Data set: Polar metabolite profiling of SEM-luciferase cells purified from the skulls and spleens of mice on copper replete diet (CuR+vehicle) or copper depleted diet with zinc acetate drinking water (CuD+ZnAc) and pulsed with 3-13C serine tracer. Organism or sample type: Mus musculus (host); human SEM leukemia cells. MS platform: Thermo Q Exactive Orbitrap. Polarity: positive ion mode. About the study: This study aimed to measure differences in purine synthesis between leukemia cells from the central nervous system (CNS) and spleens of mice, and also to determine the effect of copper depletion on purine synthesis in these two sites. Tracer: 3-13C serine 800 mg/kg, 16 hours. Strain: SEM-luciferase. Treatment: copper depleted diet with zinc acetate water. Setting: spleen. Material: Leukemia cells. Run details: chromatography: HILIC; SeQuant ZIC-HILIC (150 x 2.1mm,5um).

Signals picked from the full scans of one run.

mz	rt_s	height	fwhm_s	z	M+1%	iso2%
255.003	478	1.2e5	7	-	-	-
356.151	478	1.0e5	7	-	-	-
286.239	479	4.5e5	16	-	-	-
186.196	479	4.1e5	24	-	-	-
302.232	479	3.3e5	16	-	-	-
463.063	479	2.6e5	15	-	-	-
438.196	479	2.4e5	18	-	-	-
208.168	479	1.6e5	33	-	-	-
188.175	479	1.4e5	18	-	-	-
333.050	479	1.4e5	30	-	-	-
489.332	479	1.2e5	10	-	-	-
256.169	479	1.2e5	9	-	-	-
174.127	479	1.2e5	10	-	-	-
167.081	479	1.1e5	9	-	-	-
118.090	479	8.5e4	6	-	-	-
626.945	480	2.7e5	18	-	-	-
154.100	480	2.4e5	17	-	-	-
210.195	480	1.9e5	27	-	-	-
159.149	480	1.6e5	20	-	-	-
254.102	480	1.6e5	50	-	-	-
236.994	480	1.5e5	14	-	-	-
418.995	480	1.5e5	9	-	-	-
468.360	480	1.4e5	8	-	-	-
328.096	480	1.3e5	21	-	-	-
135.101	480	1.3e5	9	-	-	-
324.276	480	1.1e5	9	-	-	-
129.102	480	1.1e5	8	-	-	-
480.086	480	1.1e5	9	-	-	-
432.362	480	1.0e5	8	-	-	-
382.324	480	9.5e4	10	-	-	-
219.992	481	4.7e5	21	-	-	-
164.066	481	3.4e5	13	-	-	-
123.040	481	2.4e5	13	-	-	-
358.351	481	1.7e5	24	-	-	-
250.045	481	1.7e5	16	-	-	-
475.020	481	1.6e5	8	-	-	-
156.080	481	1.1e5	14	-	-	-
314.084	482	3.5e5	7	-	-	-
275.066	482	2.9e5	18	-	-	-
405.078	484	4.0e5	24	-	-	-
156.149	484	2.0e5	31	-	-	-
370.034	484	1.7e5	7	-	-	-
173.055	484	1.5e5	47	-	-	-
169.985	485	4.0e5	8	-	-	-
427.075	485	3.6e5	20	-	-	-
280.093	485	3.2e5	39	-	-	-
409.068	485	3.2e5	20	-	-	-
236.973	485	2.8e5	8	-	-	-
132.101	485	2.8e5	18	-	-	-
320.053	485	2.4e5	22	-	-	-
432.030	485	2.4e5	12	-	-	-
287.028	485	2.2e5	15	-	-	-
392.043	485	2.0e5	16	-	-	-
273.050	485	2.0e5	28	-	-	-
506.224	485	1.6e5	16	-	-	-
269.019	486	4.4e5	9	-	-	-
110.027	486	3.9e5	9	-	-	-
420.062	486	1.7e5	30	-	-	-
285.048	487	5.3e5	21	-	-	-
363.036	487	4.2e5	32	-	-	-
397.995	487	3.1e5	30	-	-	-
464.007	487	2.4e5	10	-	-	-
283.033	487	2.1e5	16	-	-	-
357.065	487	1.9e5	29	-	-	-
164.055	487	1.9e5	31	-	-	-
207.016	487	1.9e5	44	-	-	-
396.092	487	1.8e5	38	-	-	-
314.072	487	1.8e5	9	-	-	-
327.018	487	1.7e5	14	-	-	-
279.061	487	1.6e5	29	-	-	-
382.059	487	1.6e5	12	-	-	-
262.084	487	1.2e5	10	-	-	-
216.083	487	1.2e5	23	-	-	-
380.099	487	1.1e5	10	-	-	-
126.017	488	2.8e5	13	-	-	-
543.942	488	2.6e5	10	-	-	-
305.038	488	2.5e5	15	-	-	-
248.070	488	2.5e5	28	-	-	-
148.073	488	2.0e5	18	-	-	-
190.034	488	1.9e5	23	-	-	-
750.375	488	1.9e5	13	-	-	-
85.076	488	1.8e5	9	-	-	-
406.093	488	1.5e5	16	-	-	-
258.047	488	1.2e5	10	-	-	-
124.039	488	8.3e4	15	-	-	-
278.077	489	5.5e5	25	-	-	-
321.079	489	3.9e5	8	-	-	-
521.961	489	2.8e5	12	-	-	-
253.026	489	2.1e5	10	-	-	-
273.010	489	2.1e5	10	-	-	-
266.079	489	1.9e5	28	-	-	-
277.093	489	1.8e5	9	-	-	-
189.030	489	1.6e5	13	-	-	-
249.102	489	1.4e5	17	-	-	-
220.078	489	1.4e5	32	-	-	-
204.096	489	1.1e5	13	-	-	-
424.341	489	1.0e5	8	-	-	-
173.091	489	9.7e4	13	-	-	-
143.048	491	5.1e5	14	-	-	-
127.021	491	4.7e5	12	-	-	-
